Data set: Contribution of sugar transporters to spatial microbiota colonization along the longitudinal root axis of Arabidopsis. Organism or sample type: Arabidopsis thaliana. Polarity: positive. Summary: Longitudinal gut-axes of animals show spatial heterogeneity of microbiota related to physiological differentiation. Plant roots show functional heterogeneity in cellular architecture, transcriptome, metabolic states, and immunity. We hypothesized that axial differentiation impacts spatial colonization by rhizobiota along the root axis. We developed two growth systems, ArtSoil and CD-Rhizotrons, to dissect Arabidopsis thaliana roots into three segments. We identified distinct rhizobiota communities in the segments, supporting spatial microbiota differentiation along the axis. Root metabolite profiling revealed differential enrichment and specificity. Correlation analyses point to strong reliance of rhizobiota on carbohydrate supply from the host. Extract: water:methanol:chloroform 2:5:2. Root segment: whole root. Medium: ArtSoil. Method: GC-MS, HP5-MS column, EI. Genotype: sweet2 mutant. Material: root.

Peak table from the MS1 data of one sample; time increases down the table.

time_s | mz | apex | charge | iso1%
413 | 81.0 | 8.9e3 | - | -
413 | 67.0 | 8.7e3 | - | -
413 | 95.0 | 8.3e3 | - | -
413 | 141.1 | 7.2e3 | - | -
413 | 123.1 | 7.2e3 | - | -
413 | 94.1 | 7.0e3 | - | -
413 | 111.1 | 5.1e3 | - | -
413 | 68.1 | 5.0e3 | - | -
413 | 93.0 | 4.2e3 | - | -
413 | 101.0 | 3.3e3 | - | -
413 | 121.0 | 3.2e3 | - | -
413 | 126.1 | 1.3e4 | - | -
413 | 96.1 | 1.2e4 | - | -
413 | 138.1 | 8.4e3 | - | -
413 | 108.0 | 4.5e3 | - | -
413 | 140.1 | 3.2e3 | - | -
415 | 265.0 | 5.6e3 | 1 | 21
415 | 191.0 | 2.4e3 | - | -
415 | 325.1 | 1.2e4 | 1 | 33
415 | 207.0 | 8.0e3 | 1 | 25
415 | 248.9 | 3.5e3 | 1 | 28
415 | 192.9 | 3.0e3 | - | -
416 | 129.0 | 3.5e3 | - | -
416 | 228.0 | 9.0e3 | 1 | 14
416 | 245.0 | 4.8e3 | 1 | 26
417 | 70.0 | 3.8e3 | - | -
417 | 95.1 | 8.0e3 | - | -
417 | 112.0 | 4.9e3 | - | -
417 | 87.1 | 1.8e4 | - | -
417 | 139.1 | 1.7e4 | - | -
417 | 126.1 | 1.4e4 | - | -
417 | 82.1 | 1.2e4 | - | -
417 | 96.1 | 1.2e4 | - | -
417 | 124.1 | 9.9e3 | 1 | 13
417 | 81.1 | 8.9e3 | - | -
417 | 122.1 | 8.3e3 | - | -
417 | 138.1 | 8.2e3 | - | -
417 | 67.1 | 8.1e3 | - | -
417 | 141.1 | 7.9e3 | - | -
417 | 80.0 | 6.7e3 | - | -
417 | 94.0 | 6.6e3 | - | -
417 | 123.1 | 6.4e3 | - | -
417 | 93.0 | 4.5e3 | - | -
417 | 108.0 | 4.3e3 | - | -
417 | 111.1 | 4.1e3 | - | -
417 | 121.1 | 3.5e3 | - | -
417 | 140.1 | 3.4e3 | - | -
417 | 101.0 | 3.2e3 | - | -
417 | 105.0 | 3.1e3 | - | -
419 | 115.0 | 3.1e3 | - | -
419 | 251.1 | 1.2e4 | - | -
419 | 113.1 | 7.9e3 | - | -
419 | 182.0 | 2.3e3 | - | -
420 | 100.0 | 2.6e3 | - | -
420 | 185.0 | 3.3e3 | - | -
420 | 71.1 | 2.8e3 | - | -
420 | 171.0 | 8.9e3 | 1 | 14
420 | 143.0 | 5.0e3 | - | -
420 | 114.0 | 3.7e3 | - | -
420 | 99.0 | 2.8e3 | - | -
420 | 120.0 | 2.7e3 | - | -
420 | 252.0 | 2.6e3 | - | -
420 | 161.0 | 2.3e3 | - | -
420 | 211.1 | 1.9e4 | - | -
420 | 142.1 | 1.9e4 | - | -
420 | 210.0 | 9.5e3 | - | -
420 | 68.0 | 7.8e3 | - | -
420 | 212.1 | 6.4e3 | 1 | 23
420 | 156.0 | 5.8e3 | 1 | 20
420 | 109.0 | 5.6e3 | - | -
420 | 220.0 | 4.2e3 | - | -
420 | 195.0 | 2.9e3 | - | -
421 | 190.0 | 3.2e3 | - | -
421 | 173.0 | 2.8e3 | - | -
421 | 204.1 | 2.5e3 | - | -
421 | 145.0 | 2.2e3 | - | -
423 | 169.0 | 6.5e3 | 1 | 20
423 | 95.0 | 3.1e3 | - | -
423 | 125.0 | 8.2e3 | - | -
423 | 205.1 | 5.2e3 | - | -
423 | 162.0 | 3.1e3 | - | -
423 | 110.0 | 1.1e4 | - | -
423 | 225.0 | 9.5e3 | - | -
423 | 221.1 | 5.8e3 | - | -
423 | 332.0 | 2.5e3 | 1 | 33
425 | 92.0 | 2.2e3 | - | -
425 | 150.0 | 7.4e3 | - | -
425 | 136.0 | 2.8e3 | - | -
425 | 151.1 | 2.4e3 | - | -
425 | 122.0 | 2.7e3 | - | -
428 | 176.0 | 8.0e3 | - | -
428 | 143.0 | 4.6e3 | - | -
428 | 165.0 | 3.2e3 | - | -
428 | 115.0 | 2.0e4 | - | -
428 | 66.0 | 1.9e4 | - | -
428 | 118.0 | 1.8e4 | - | -
428 | 116.0 | 1.4e4 | - | -
428 | 175.0 | 1.4e4 | - | -
428 | 61.0 | 1.2e4 | 1 | 8
428 | 144.0 | 1.1e4 | - | -
428 | 71.1 | 1.0e4 | - | -
428 | 188.0 | 8.9e3 | - | -
428 | 158.0 | 8.7e3 | - | -
428 | 99.0 | 6.3e3 | - | -
428 | 114.0 | 4.9e3 | - | -
428 | 113.0 | 4.3e3 | - | -
428 | 129.0 | 3.4e3 | - | -
428 | 106.0 | 2.4e3 | - | -
428 | 164.0 | 7.6e3 | - | -
428 | 85.0 | 5.6e3 | - | -
428 | 189.1 | 4.4e3 | - | -
428 | 151.0 | 4.1e3 | - | -
428 | 66.9 | 3.3e3 | - | -
429 | 219.1 | 6.5e3 | - | -
429 | 177.0 | 6.3e3 | - | -
429 | 281.0 | 3.3e3 | 1 | 28
429 | 250.9 | 3.0e3 | - | -
429 | 248.9 | 2.6e3 | 1 | 29
430 | 339.0 | 2.7e3 | - | -
430 | 81.0 | 1.2e4 | - | -
430 | 111.0 | 8.6e3 | - | -
430 | 231.1 | 4.8e3 | 1 | 20
430 | 216.0 | 4.1e3 | - | -
430 | 84.1 | 3.4e3 | - | -
431 | 142.1 | 1.9e4 | - | -
431 | 113.1 | 9.4e3 | - | -
431 | 112.0 | 3.6e3 | - | -
431 | 98.0 | 3.3e3 | - | -
432 | 146.1 | 2.7e3 | - | -
433 | 71.1 | 1.7e4 | - | -
433 | 101.0 | 7.7e3 | - | -
433 | 129.0 | 5.2e3 | - | -
433 | 116.0 | 4.6e3 | - | -
433 | 173.0 | 4.3e3 | - | -
433 | 99.0 | 2.8e3 | - | -
433 | 160.0 | 2.5e3 | 1 | 17
433 | 111.0 | 5.1e3 | - | -
436 | 105.0 | 2.4e3 | - | -
436 | 137.0 | 4.5e3 | - | -
436 | 138.0 | 2.5e3 | - | -
437 | 146.1 | 8.1e3 | - | -
437 | 170.1 | 6.5e3 | - | -
437 | 103.0 | 6.2e3 | - | -
437 | 171.0 | 4.1e3 | - | -
437 | 129.0 | 3.1e3 | - | -
437 | 188.1 | 9.2e3 | 1 | 19
437 | 85.0 | 2.6e3 | - | -
437 | 165.0 | 2.8e3 | - | -
437 | 355.0 | 1.1e4 | 1 | 37
437 | 267.0 | 9.3e3 | 1 | 31
437 | 152.0 | 8.0e3 | 1 | 20
437 | 167.0 | 3.5e3 | 1 | 18
438 | 221.0 | 2.3e3 | - | -
440 | 191.0 | 2.7e3 | - | -
441 | 116.0 | 2.2e3 | - | -
442 | 115.0 | 5.2e3 | - | -
442 | 201.1 | 2.3e3 | - | -
444 | 187.1 | 1.8e4 | 1 | 16
444 | 117.0 | 1.1e4 | - | -
444 | 132.0 | 4.8e3 | - | -
444 | 129.0 | 2.9e3 | - | -
444 | 255.0 | 2.4e3 | - | -
445 | 128.1 | 1.3e4 | - | -
445 | 267.0 | 1.0e4 | 1 | 26
445 | 355.1 | 9.9e3 | 1 | 39
447 | 133.0 | 4.7e3 | - | -
447 | 221.0 | 2.9e3 | - | -
447 | 159.0 | 2.9e3 | - | -
447 | 115.0 | 2.4e3 | - | -
447 | 188.1 | 1.3e4 | 1 | 19
447 | 216.1 | 1.2e4 | - | -
447 | 114.0 | 5.9e3 | - | -
447 | 217.1 | 3.6e3 | - | -
447 | 231.0 | 2.7e3 | 1 | 22
448 | 195.1 | 1.6e4 | 1 | 18
448 | 82.5 | 8.2e3 | - | -
448 | 179.1 | 4.3e3 | - | -
448 | 105.0 | 4.0e3 | - | -
448 | 106.0 | 1.8e4 | - | -
448 | 178.0 | 9.7e3 | - | -
448 | 117.0 | 6.0e3 | - | -
448 | 135.0 | 4.8e3 | - | -
448 | 136.0 | 4.3e3 | - | -
448 | 150.0 | 4.2e3 | - | -
448 | 104.0 | 3.7e3 | - | -
448 | 152.0 | 2.5e3 | - | -
451 | 89.0 | 4.6e3 | - | -
451 | 103.0 | 6.4e3 | - | -
451 | 189.0 | 5.1e3 | - | -
451 | 172.0 | 2.6e3 | - | -
451 | 249.0 | 1.5e4 | - | -
451 | 191.0 | 7.2e3 | 1 | 21
451 | 249.9 | 4.8e3 | - | -
451 | 192.9 | 3.4e3 | 1 | 22
451 | 353.1 | 3.2e3 | - | -
451 | 373.1 | 2.3e3 | 1 | 25
451 | 146.1 | 9.6e3 | - | -
451 | 251.0 | 6.0e3 | 1 | 23
451 | 205.0 | 3.6e3 | - | -
451 | 285.0 | 3.1e3 | 1 | 19
